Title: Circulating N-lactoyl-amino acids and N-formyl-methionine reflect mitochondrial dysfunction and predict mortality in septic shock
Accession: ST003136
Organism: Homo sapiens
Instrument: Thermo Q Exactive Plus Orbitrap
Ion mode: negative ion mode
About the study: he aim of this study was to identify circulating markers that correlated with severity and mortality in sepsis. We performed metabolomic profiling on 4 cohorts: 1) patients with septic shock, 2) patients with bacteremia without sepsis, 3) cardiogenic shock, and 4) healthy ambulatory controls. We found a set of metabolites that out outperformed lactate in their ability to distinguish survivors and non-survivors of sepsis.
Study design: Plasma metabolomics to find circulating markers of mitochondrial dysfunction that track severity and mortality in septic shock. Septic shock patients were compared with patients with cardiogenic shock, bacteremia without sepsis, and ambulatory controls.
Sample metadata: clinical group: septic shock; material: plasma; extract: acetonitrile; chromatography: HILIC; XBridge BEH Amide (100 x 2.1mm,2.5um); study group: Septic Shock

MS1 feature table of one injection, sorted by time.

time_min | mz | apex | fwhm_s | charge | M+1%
6.43 | 233.078 | 3.4e5 | 9 | 1 | 9
6.43 | 215.068 | 2.8e5 | 9 | 1 | 10
6.43 | 508.219 | 1.0e5 | 9 | - | -
6.43 | 255.060 | 9.3e4 | 9 | - | -
6.43 | 109.041 | 8.5e4 | 23 | - | -
6.43 | 255.048 | 8.4e4 | 5 | - | -
6.43 | 127.948 | 7.1e4 | 7 | - | -
6.45 | 325.114 | 1.8e5 | 6 | - | -
6.45 | 178.072 | 1.4e5 | 9 | - | -
6.45 | 171.041 | 1.0e5 | 9 | - | -
6.47 | 172.958 | 4.0e5 | 7 | - | -
6.47 | 353.150 | 3.9e5 | 12 | - | -
6.47 | 185.076 | 3.5e5 | 11 | - | -
6.47 | 404.105 | 2.8e5 | 12 | - | -
6.47 | 105.038 | 2.7e5 | 25 | - | -
6.47 | 416.145 | 2.5e5 | 9 | - | -
6.47 | 229.094 | 1.5e5 | 9 | - | -
6.47 | 154.947 | 7.2e4 | 6 | - | -
6.47 | 123.048 | 7.1e4 | 17 | - | -
6.47 | 323.099 | 6.6e4 | 9 | - | -
6.47 | 196.994 | 5.9e4 | 7 | - | -
6.49 | 268.086 | 1.2e5 | 10 | - | -
6.49 | 147.041 | 1.1e5 | 5 | - | -
6.49 | 352.146 | 5.9e4 | 11 | - | -
6.51 | 282.949 | 3.7e5 | 9 | - | -
6.51 | 296.038 | 3.3e5 | 5 | - | -
6.51 | 194.906 | 3.2e5 | 10 | - | -
6.51 | 344.006 | 3.1e5 | 7 | - | -
6.51 | 420.066 | 2.6e5 | 5 | - | -
6.51 | 240.938 | 2.1e5 | 9 | - | -
6.51 | 296.087 | 1.8e5 | 6 | - | -
6.51 | 322.941 | 1.5e5 | 9 | - | -
6.51 | 306.910 | 7.1e4 | 9 | - | -
6.51 | 388.913 | 6.1e4 | 9 | - | -
6.53 | 96.963 | 6.9e5 | 4 | - | -
6.53 | 260.873 | 4.7e5 | 9 | - | -
6.53 | 402.805 | 1.8e5 | 6 | - | -
6.53 | 372.072 | 1.5e5 | 5 | - | -
6.53 | 136.953 | 1.1e5 | 6 | - | -
6.53 | 451.117 | 8.8e4 | 5 | - | -
6.53 | 322.045 | 8.4e4 | 10 | - | -
6.53 | 202.941 | 6.9e4 | 7 | - | -
6.53 | 95.952 | 6.5e4 | 6 | - | -
6.53 | 180.943 | 6.3e4 | 6 | - | -
6.55 | 98.965 | 9.3e5 | 5 | - | -
6.55 | 96.957 | 9.0e5 | 5 | - | -
6.55 | 178.963 | 8.3e5 | 7 | - | -
6.55 | 96.964 | 8.3e5 | 5 | - | -
6.55 | 101.061 | 8.2e5 | 17 | - | -
6.55 | 336.859 | 7.6e5 | 5 | - | -
6.55 | 238.892 | 6.8e5 | 7 | - | -
6.55 | 88.988 | 6.7e5 | 11 | - | -
6.55 | 96.928 | 5.8e5 | 5 | - | -
6.55 | 456.808 | 5.5e5 | 5 | - | -
6.55 | 114.933 | 5.5e5 | 6 | - | -
6.55 | 293.019 | 5.4e5 | 6 | - | -
6.55 | 96.992 | 4.8e5 | 5 | - | -
6.55 | 358.841 | 3.6e5 | 5 | - | -
6.55 | 218.905 | 3.4e5 | 5 | - | -
6.55 | 96.956 | 2.5e5 | 5 | - | -
6.55 | 478.790 | 2.4e5 | 5 | - | -
6.55 | 576.757 | 2.4e5 | 5 | - | -
6.55 | 380.823 | 2.1e5 | 6 | - | -
6.55 | 96.965 | 2.0e5 | 5 | - | -
6.55 | 632.205 | 1.9e5 | 6 | 1 | 31
6.55 | 232.883 | 1.8e5 | 6 | - | -
6.55 | 91.030 | 1.8e5 | 26 | - | -
6.55 | 411.021 | 1.6e5 | 5 | - | -
6.55 | 97.965 | 1.5e5 | 5 | - | -
6.55 | 236.078 | 1.4e5 | 9 | - | -
6.55 | 134.916 | 1.4e5 | 6 | - | -
6.55 | 120.938 | 1.3e5 | 7 | - | -
6.55 | 96.993 | 1.3e5 | 6 | - | -
6.55 | 96.949 | 1.3e5 | 5 | - | -
6.55 | 338.855 | 9.7e4 | 5 | - | -
6.55 | 522.754 | 8.7e4 | 5 | - | -
6.55 | 240.888 | 7.1e4 | 6 | - | -
6.55 | 331.840 | 6.2e4 | 5 | - | -
6.55 | 254.866 | 6.2e4 | 6 | - | -
6.57 | 96.964 | 6.1e5 | 5 | - | -
6.57 | 410.070 | 3.9e5 | 6 | - | -
6.57 | 230.031 | 1.6e5 | 7 | - | -
6.57 | 96.955 | 1.3e5 | 6 | - | -
6.57 | 544.736 | 8.6e4 | 6 | - | -
6.57 | 142.051 | 7.3e4 | 9 | - | -
6.57 | 276.847 | 6.5e4 | 7 | - | -
6.59 | 85.030 | 1.0e6 | 7 | 1 | 5
6.59 | 190.036 | 4.2e5 | 10 | - | -
6.59 | 149.009 | 4.0e5 | 8 | - | -
6.59 | 413.075 | 3.8e5 | 7 | - | -
6.59 | 399.095 | 3.3e5 | 6 | - | -
6.59 | 313.005 | 2.4e5 | 6 | - | -
6.59 | 216.919 | 1.2e5 | 7 | - | -
6.59 | 364.951 | 7.6e4 | 9 | - | -
6.59 | 412.079 | 7.1e4 | 7 | - | -
6.59 | 92.026 | 6.2e4 | 19 | - | -
6.59 | 298.922 | 6.1e4 | 9 | - | -
6.61 | 154.062 | 8.5e5 | 5 | - | -
6.61 | 225.100 | 7.5e5 | 5 | - | -
6.61 | 135.030 | 5.8e5 | 6 | - | -
6.61 | 78.959 | 5.6e5 | 6 | - | -
6.61 | 193.036 | 3.3e5 | 7 | - | -
6.61 | 165.041 | 2.8e5 | 6 | - | -
6.61 | 155.046 | 1.6e5 | 5 | - | -
6.61 | 178.973 | 1.5e5 | 5 | - | -
6.63 | 112.040 | 1.2e6 | 13 | 1 | 5
6.63 | 281.027 | 1.1e6 | 6 | - | -
6.63 | 323.038 | 7.6e5 | 6 | - | -
6.63 | 166.015 | 5.0e5 | 12 | 1 | 7
6.63 | 190.018 | 4.8e5 | 6 | - | -
6.63 | 333.060 | 4.3e5 | 5 | - | -
6.63 | 157.014 | 3.9e5 | 6 | - | -
6.63 | 240.001 | 3.8e5 | 4 | - | -
6.63 | 122.025 | 3.7e5 | 17 | - | -
6.63 | 289.068 | 2.8e5 | 5 | - | -
6.63 | 203.068 | 2.8e5 | 9 | - | -
6.63 | 353.073 | 2.7e5 | 11 | - | -
6.63 | 412.032 | 1.9e5 | 6 | - | -
6.63 | 139.040 | 1.6e5 | 5 | - | -
6.63 | 282.011 | 1.5e5 | 4 | - | -
6.63 | 204.034 | 1.4e5 | 5 | - | -
6.63 | 413.146 | 9.2e4 | 5 | - | -
6.63 | 223.046 | 8.1e4 | 11 | - | -
6.63 | 260.089 | 6.2e4 | 5 | - | -
6.65 | 335.048 | 6.3e5 | 3 | - | -
6.65 | 391.009 | 2.5e5 | 12 | - | -
6.65 | 373.010 | 1.1e5 | 7 | - | -
6.67 | 405.028 | 4.9e5 | 8 | - | -
6.69 | 86.025 | 3.2e5 | 6 | - | -
6.69 | 935.195 | 2.7e5 | 6 | - | -
6.69 | 201.088 | 1.4e5 | 7 | - | -
6.69 | 130.087 | 1.0e5 | 61 | - | -
6.69 | 160.025 | 8.8e4 | 12 | - | -
6.69 | 157.062 | 8.5e4 | 12 | - | -
6.71 | 951.159 | 8.9e5 | 6 | 1 | 33
6.71 | 187.072 | 8.3e5 | 6 | - | -
6.71 | 643.104 | 8.2e5 | 7 | 1 | 20
6.71 | 88.040 | 8.0e5 | 8 | - | -
6.71 | 913.213 | 7.1e5 | 6 | 1 | 44
6.71 | 215.068 | 6.3e5 | 8 | - | -
6.71 | 233.078 | 6.3e5 | 9 | - | -
6.71 | 143.083 | 5.6e5 | 7 | - | -
6.71 | 114.056 | 5.0e5 | 9 | - | -
6.71 | 157.098 | 5.0e5 | 6 | - | -
6.71 | 340.022 | 4.9e5 | 5 | - | -
6.71 | 159.114 | 4.7e5 | 7 | - | -
6.71 | 203.104 | 4.3e5 | 6 | - | -
6.71 | 292.101 | 3.6e5 | 7 | - | -
6.71 | 369.061 | 3.0e5 | 5 | - | -
6.71 | 77.298 | 2.9e5 | 6 | - | -
6.71 | 174.041 | 2.6e5 | 6 | - | -
6.71 | 168.007 | 2.6e5 | 6 | - | -
6.71 | 342.000 | 2.4e5 | 7 | - | -
6.71 | 123.545 | 2.0e5 | 6 | - | -
6.71 | 389.061 | 1.9e5 | 10 | - | -
6.71 | 73.023 | 1.7e5 | 7 | - | -
6.71 | 157.123 | 1.5e5 | 304 | - | -
6.71 | 87.032 | 1.4e5 | 6 | - | -
6.71 | 101.048 | 1.1e5 | 7 | - | -
6.71 | 129.092 | 8.8e4 | 69 | - | -
6.71 | 636.086 | 8.6e4 | 8 | - | -
6.71 | 126.031 | 8.3e4 | 32 | - | -
6.71 | 171.077 | 8.2e4 | 6 | - | -
6.71 | 229.083 | 6.5e4 | 17 | - | -
6.73 | 164.510 | 8.6e5 | 6 | - | -
6.73 | 721.068 | 8.1e5 | 5 | - | -
6.73 | 165.010 | 7.6e5 | 5 | 2 | 26
6.73 | 205.035 | 5.7e5 | 12 | - | -
6.73 | 681.050 | 4.4e5 | 6 | - | -
6.73 | 82.259 | 3.4e5 | 6 | - | -
6.73 | 328.829 | 3.3e5 | 6 | - | -
6.73 | 989.106 | 3.1e5 | 5 | - | -
6.73 | 366.986 | 2.9e5 | 8 | - | -
6.73 | 311.019 | 2.9e5 | 7 | - | -
6.73 | 337.021 | 2.7e5 | 6 | - | -
6.73 | 237.007 | 2.1e5 | 5 | - | -
6.73 | 973.141 | 1.9e5 | 7 | - | -
6.73 | 169.977 | 1.9e5 | 7 | - | -
6.73 | 283.265 | 1.5e5 | 13 | - | -
6.73 | 173.057 | 1.3e5 | 8 | - | -
6.73 | 397.079 | 1.3e5 | 14 | - | -
6.73 | 348.999 | 1.3e5 | 10 | - | -
6.73 | 102.020 | 1.2e5 | 8 | - | -
6.73 | 116.035 | 1.1e5 | 15 | - | -
6.73 | 145.098 | 1.0e5 | 9 | - | -
6.73 | 100.041 | 9.8e4 | 7 | - | -
6.75 | 92.035 | 8.2e5 | 18 | - | -
6.75 | 427.008 | 4.3e5 | 8 | - | -
6.75 | 86.025 | 2.2e5 | 14 | - | -
6.75 | 238.094 | 1.2e5 | 13 | - | -
6.77 | 129.019 | 1.2e6 | 5 | 1 | 7
6.77 | 250.987 | 1.4e5 | 5 | - | -
6.79 | 85.030 | 1.0e6 | 12 | - | -
6.79 | 217.016 | 4.2e5 | 7 | - | -
6.79 | 521.057 | 2.4e5 | 7 | - | -
6.79 | 74.025 | 1.3e5 | 263 | - | -
6.79 | 116.072 | 1.2e5 | 87 | - | -
6.79 | 216.020 | 1.2e5 | 6 | - | -
6.79 | 319.030 | 8.7e4 | 6 | - | -
6.79 | 543.039 | 8.3e4 | 7 | - | -
6.79 | 130.999 | 7.1e4 | 9 | - | -
6.81 | 293.997 | 4.4e5 | 6 | - | -
6.81 | 337.041 | 3.5e5 | 6 | - | -
6.81 | 121.030 | 3.2e5 | 37 | - | -
6.81 | 154.999 | 2.4e5 | 13 | - | -
6.81 | 433.014 | 2.2e5 | 8 | - | -
6.81 | 395.064 | 1.8e5 | 6 | - | -
6.81 | 307.078 | 1.3e5 | 4 | - | -
6.81 | 336.044 | 1.1e5 | 6 | - | -
6.81 | 379.069 | 1.0e5 | 6 | - | -
6.81 | 665.085 | 9.3e4 | 7 | - | -
6.81 | 117.056 | 6.6e4 | 497 | - | -
6.81 | 158.989 | 6.5e4 | 58 | - | -
6.83 | 190.932 | 9.2e5 | 8 | - | -
6.83 | 78.959 | 7.9e5 | 15 | - | -
6.83 | 411.043 | 1.3e5 | 28 | - | -
6.83 | 448.989 | 1.1e5 | 13 | - | -
6.83 | 505.093 | 1.0e5 | 8 | - | -
6.85 | 87.009 | 1.3e6 | 13 | 1 | 4
6.85 | 213.002 | 3.1e5 | 13 | - | -
6.85 | 527.074 | 6.5e4 | 10 | - | -
6.87 | 101.061 | 8.9e5 | 374 | - | -
6.87 | 101.025 | 6.5e5 | 11 | - | -
6.87 | 191.110 | 4.8e5 | 9 | - | -
6.87 | 401.069 | 1.4e5 | 7 | - | -
6.87 | 310.979 | 1.0e5 | 25 | - | -
6.87 | 224.072 | 6.6e4 | 5 | - | -
6.89 | 280.043 | 1.8e5 | 8 | - | -
6.89 | 449.153 | 1.3e5 | 5 | - | -
6.89 | 407.090 | 6.0e4 | 6 | - | -
6.91 | 147.030 | 6.0e5 | 21 | 1 | 6
6.93 | 335.158 | 6.5e4 | 6 | - | -
6.95 | 99.007 | 9.0e5 | 13 | - | -
6.95 | 119.035 | 3.8e5 | 513 | 1 | 6
6.95 | 295.005 | 1.3e5 | 21 | - | -
6.95 | 143.035 | 9.2e4 | 51 | - | -
6.95 | 162.049 | 7.3e4 | 21 | - | -
6.95 | 425.131 | 6.8e4 | 7 | - | -
6.95 | 601.139 | 6.6e4 | 7 | - | -
6.95 | 645.186 | 6.4e4 | 9 | - | -
6.97 | 83.025 | 6.6e5 | 150 | - | -
6.97 | 503.162 | 6.2e5 | 9 | 1 | 17
6.97 | 101.025 | 6.2e5 | 289 | - | -
6.97 | 563.183 | 4.2e5 | 9 | 1 | 24
6.97 | 341.109 | 2.3e5 | 9 | 1 | 25
6.97 | 293.136 | 1.5e5 | 11 | - | -
6.97 | 357.029 | 1.2e5 | 26 | - | -
6.97 | 383.120 | 9.2e4 | 9 | - | -
6.97 | 135.027 | 6.0e4 | 46 | - | -
6.99 | 140.012 | 1.5e5 | 38 | - | -
7.01 | 142.996 | 6.5e4 | 78 | - | -
7.03 | 190.934 | 2.0e5 | 7 | - | -
7.05 | 129.019 | 5.8e5 | 15 | - | -
7.05 | 307.151 | 2.7e5 | 10 | 1 | 12
7.05 | 190.930 | 9.1e4 | 6 | - | -
7.05 | 313.172 | 8.8e4 | 7 | - | -
7.05 | 300.991 | 8.8e4 | 14 | - | -
7.05 | 103.004 | 8.3e4 | 109 | - | -
7.07 | 78.959 | 1.0e6 | 21 | - | -
7.07 | 260.999 | 4.0e5 | 14 | 1 | 7
7.07 | 112.052 | 2.5e5 | 123 | - | -
7.07 | 119.976 | 1.3e5 | 14 | - | -
7.07 | 115.004 | 1.2e5 | 97 | - | -
7.07 | 259.022 | 8.9e4 | 12 | - | -
7.09 | 120.012 | 3.0e5 | 16 | - | -
7.09 | 121.029 | 2.8e5 | 10 | - | -
7.09 | 320.062 | 2.4e5 | 6 | - | -
7.09 | 302.052 | 1.0e5 | 6 | - | -
7.09 | 358.976 | 8.6e4 | 14 | - | -
7.09 | 99.009 | 7.5e4 | 315 | - | -
7.09 | 151.984 | 6.7e4 | 15 | - | -
7.11 | 85.030 | 3.1e5 | 19 | - | -
7.13 | 122.976 | 6.2e4 | 23 | - | -
7.13 | 343.002 | 5.8e4 | 16 | - | -
7.19 | 722.708 | 3.4e5 | 11 | 2 | 78
7.19 | 221.060 | 3.4e5 | 13 | 1 | 7
7.19 | 700.713 | 8.8e4 | 10 | 2 | 77
7.22 | 112.040 | 8.0e5 | 64 | 1 | 6
7.22 | 701.712 | 9.5e4 | 10 | 2 | 43
7.22 | 733.699 | 5.9e4 | 10 | 2 | 81
7.24 | 368.059 | 8.4e4 | 10 | - | -
7.30 | 195.048 | 7.6e4 | 10 | - | -
7.34 | 100.986 | 2.2e5 | 288 | - | -
7.39 | 156.991 | 5.0e5 | 143 | - | -
7.43 | 204.971 | 9.8e4 | 70 | - | -
7.45 | 246.981 | 1.8e5 | 71 | - | -
7.45 | 274.141 | 9.4e4 | 9 | - | -
7.45 | 328.984 | 7.4e4 | 65 | - | -
7.54 | 665.215 | 3.5e5 | 9 | 1 | 25
7.54 | 116.973 | 9.9e4 | 42 | - | -
7.54 | 165.019 | 6.5e4 | 355 | - | -
7.56 | 85.005 | 3.6e5 | 117 | - | -
7.58 | 201.136 | 4.6e5 | 11 | 1 | 9
7.71 | 364.961 | 1.3e5 | 53 | - | -
7.73 | 298.932 | 1.7e5 | 51 | - | -
7.73 | 118.952 | 7.1e4 | 78 | - | -
7.79 | 263.013 | 9.9e4 | 70 | - | -
7.81 | 181.010 | 4.0e5 | 298 | - | -
7.84 | 282.958 | 2.8e5 | 60 | 1 | 6
7.84 | 200.955 | 7.8e4 | 60 | - | -
7.86 | 260.976 | 2.8e5 | 59 | - | -
7.86 | 262.955 | 7.4e4 | 71 | - | -
7.88 | 191.011 | 1.0e5 | 19 | - | -
7.88 | 305.023 | 7.8e4 | 56 | - | -
7.90 | 178.973 | 6.3e5 | 64 | - | -
7.90 | 380.935 | 8.0e4 | 51 | - | -
7.90 | 220.945 | 6.5e4 | 70 | - | -
7.92 | 314.906 | 5.9e4 | 40 | - | -
7.97 | 191.109 | 7.0e4 | 9 | - | -
7.99 | 187.120 | 1.1e5 | 11 | - | -
8.03 | 213.086 | 1.1e5 | 7 | - | -
8.05 | 155.002 | 8.3e5 | 24 | - | -
8.05 | 255.108 | 5.6e5 | 12 | 1 | 9
8.05 | 337.111 | 1.1e5 | 11 | - | -
8.05 | 305.048 | 1.0e5 | 16 | - | -
8.05 | 375.067 | 1.0e5 | 11 | - | -
8.05 | 391.041 | 6.7e4 | 13 | - | -
8.07 | 293.064 | 2.7e5 | 15 | 1 | 8
8.07 | 271.082 | 1.6e5 | 15 | - | -
8.07 | 195.086 | 1.5e5 | 13 | - | -
8.07 | 369.198 | 1.1e5 | 10 | - | -
8.07 | 277.090 | 1.1e5 | 11 | - | -
8.07 | 216.135 | 7.7e4 | 15 | - | -
8.09 | 174.102 | 6.5e4 | 13 | - | -
8.11 | 299.170 | 6.6e4 | 22 | - | -
8.11 | 177.040 | 6.6e4 | 104 | - | -
8.13 | 247.051 | 1.0e5 | 25 | - | -
8.13 | 145.039 | 1.0e5 | 10 | - | -
8.15 | 315.042 | 1.3e6 | 180 | 1 | 10
8.15 | 154.062 | 7.9e5 | 10 | 1 | 8
8.15 | 182.032 | 2.5e5 | 76 | - | -
8.15 | 193.035 | 1.7e5 | 77 | - | -
8.15 | 341.192 | 1.6e5 | 10 | - | -
8.15 | 118.051 | 1.0e5 | 23 | - | -
8.15 | 189.125 | 9.7e4 | 10 | - | -
8.15 | 215.033 | 8.1e4 | 22 | - | -
8.15 | 230.076 | 7.6e4 | 12 | - | -
8.15 | 413.146 | 7.3e4 | 35 | - | -
8.15 | 331.182 | 6.6e4 | 12 | - | -
8.17 | 172.958 | 1.3e6 | 48 | - | -
8.17 | 159.114 | 1.0e6 | 7 | 1 | 7
8.17 | 319.064 | 8.5e5 | 12 | 1 | 9
8.17 | 135.030 | 4.8e5 | 81 | - | -
8.17 | 265.057 | 4.0e5 | 16 | 1 | 7
8.17 | 281.027 | 3.6e5 | 23 | 1 | 10
8.17 | 227.102 | 3.1e5 | 26 | 1 | 10
8.17 | 313.186 | 3.0e5 | 13 | 1 | 15
8.17 | 121.030 | 2.8e5 | 498 | - | -
8.17 | 155.046 | 2.1e5 | 26 | - | -
8.17 | 325.162 | 2.1e5 | 11 | 1 | 14
8.17 | 167.021 | 1.6e5 | 89 | - | -
8.17 | 293.176 | 1.5e5 | 42 | 1 | 20
8.17 | 240.001 | 1.2e5 | 30 | - | -
8.17 | 313.090 | 1.2e5 | 12 | - | -
8.17 | 131.046 | 1.1e5 | 20 | - | -
8.17 | 385.016 | 7.8e4 | 20 | - | -
8.17 | 107.046 | 7.7e4 | 21 | - | -
8.17 | 309.022 | 6.1e4 | 27 | - | -
8.17 | 127.051 | 5.8e4 | 26 | - | -
8.19 | 94.981 | 3.4e5 | 116 | - | -
8.19 | 185.091 | 2.4e5 | 16 | - | -
8.19 | 267.094 | 1.3e5 | 12 | - | -
8.19 | 131.035 | 1.1e5 | 146 | - | -
8.19 | 191.107 | 8.4e4 | 16 | - | -
8.19 | 146.966 | 7.4e4 | 22 | - | -
8.19 | 181.072 | 6.4e4 | 26 | - | -
8.21 | 247.166 | 1.2e5 | 11 | - | -
8.23 | 97.041 | 3.1e5 | 141 | - | -
8.23 | 145.041 | 5.9e4 | 13 | - | -
8.31 | 347.060 | 1.1e5 | 22 | - | -
8.33 | 216.929 | 2.0e5 | 281 | - | -
8.35 | 112.040 | 5.7e5 | 21 | - | -
8.48 | 172.958 | 1.3e6 | 37 | - | -
8.52 | 191.011 | 1.4e5 | 54 | - | -
8.52 | 194.947 | 1.2e5 | 318 | - | -
8.54 | 173.130 | 2.3e5 | 10 | 1 | 9
8.57 | 155.002 | 8.7e5 | 14 | - | -
8.57 | 190.934 | 6.3e4 | 10 | - | -
8.63 | 176.936 | 7.4e4 | 312 | - | -
8.63 | 262.955 | 6.4e4 | 218 | - | -
8.65 | 282.958 | 1.9e5 | 260 | - | -
8.78 | 198.918 | 6.0e4 | 268 | - | -
8.80 | 298.932 | 1.4e5 | 245 | - | -
8.80 | 191.109 | 7.7e4 | 8 | - | -
8.82 | 190.932 | 9.7e4 | 35 | - | -
8.86 | 145.098 | 2.9e5 | 18 | - | -
8.89 | 191.031 | 1.2e5 | 28 | - | -
8.89 | 191.107 | 1.0e5 | 33 | - | -
8.89 | 143.916 | 1.0e5 | 81 | - | -
8.89 | 191.033 | 7.3e4 | 13 | - | -
8.93 | 112.040 | 7.2e5 | 50 | - | -
8.93 | 191.012 | 1.7e5 | 41 | - | -
8.95 | 294.994 | 1.8e5 | 68 | - | -
8.97 | 344.998 | 7.6e5 | 62 | 1 | 17
8.97 | 191.012 | 1.8e5 | 47 | - | -
8.97 | 425.998 | 1.1e5 | 68 | - | -
8.99 | 190.018 | 3.1e5 | 182 | - | -
9.06 | 116.929 | 6.8e5 | 52 | - | -
9.08 | 92.035 | 7.0e5 | 378 | - | -
9.08 | 463.954 | 1.3e5 | 64 | - | -
